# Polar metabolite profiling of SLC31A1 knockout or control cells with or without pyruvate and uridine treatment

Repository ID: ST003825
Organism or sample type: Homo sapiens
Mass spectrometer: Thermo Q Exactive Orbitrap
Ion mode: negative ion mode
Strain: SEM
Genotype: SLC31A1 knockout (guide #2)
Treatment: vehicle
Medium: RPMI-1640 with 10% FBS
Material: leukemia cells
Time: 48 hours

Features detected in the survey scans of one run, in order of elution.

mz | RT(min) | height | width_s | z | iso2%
153.989 | 3.17 | 3.3e5 | 7 | - | -
151.998 | 3.17 | 3.3e5 | 63 | - | -
200.956 | 3.17 | 2.9e5 | 12 | - | -
139.989 | 3.17 | 2.9e5 | 7 | - | -
552.935 | 3.17 | 2.0e5 | 13 | - | -
169.008 | 3.17 | 1.6e5 | 18 | - | -
117.056 | 3.17 | 1.5e5 | 10 | - | -
325.020 | 3.17 | 1.3e5 | 16 | - | -
223.980 | 3.17 | 1.1e5 | 6 | - | -
274.984 | 3.19 | 1.4e6 | 29 | - | -
335.947 | 3.19 | 1.5e5 | 12 | - | -
152.971 | 3.19 | 1.3e6 | 36 | - | -
151.964 | 3.19 | 9.1e5 | 40 | - | -
216.933 | 3.19 | 5.5e5 | 24 | - | -
139.963 | 3.19 | 4.7e5 | 18 | - | -
179.989 | 3.19 | 4.1e5 | 62 | - | -
260.923 | 3.19 | 4.1e5 | 25 | - | -
187.960 | 3.19 | 3.7e5 | 22 | - | -
184.970 | 3.19 | 3.7e5 | 7 | - | -
322.981 | 3.19 | 3.6e5 | 25 | - | -
178.984 | 3.19 | 3.6e5 | 12 | - | -
165.993 | 3.19 | 2.9e5 | 64 | - | -
106.736 | 3.19 | 2.9e5 | 18 | - | -
153.007 | 3.22 | 5.3e5 | 21 | - | -
106.996 | 3.22 | 5.1e5 | 9 | - | -
136.004 | 3.22 | 4.8e5 | 19 | - | -
94.996 | 3.22 | 4.7e5 | 9 | - | -
844.898 | 3.22 | 2.6e5 | 6 | - | -
133.051 | 3.22 | 2.6e5 | 12 | - | -
183.078 | 3.22 | 2.1e5 | 6 | - | -
184.894 | 3.22 | 2.0e5 | 13 | - | -
243.052 | 3.22 | 1.1e5 | 6 | - | -
426.998 | 3.24 | 6.4e5 | 19 | - | -
114.968 | 3.24 | 5.7e5 | 16 | - | -
120.009 | 3.24 | 5.7e5 | 78 | - | -
127.976 | 3.24 | 4.0e5 | 10 | - | -
191.020 | 3.24 | 2.5e5 | 10 | - | -
135.002 | 3.24 | 2.2e5 | 61 | - | -
825.915 | 3.24 | 2.0e5 | 6 | - | -
426.877 | 3.26 | 6.4e5 | 11 | - | -
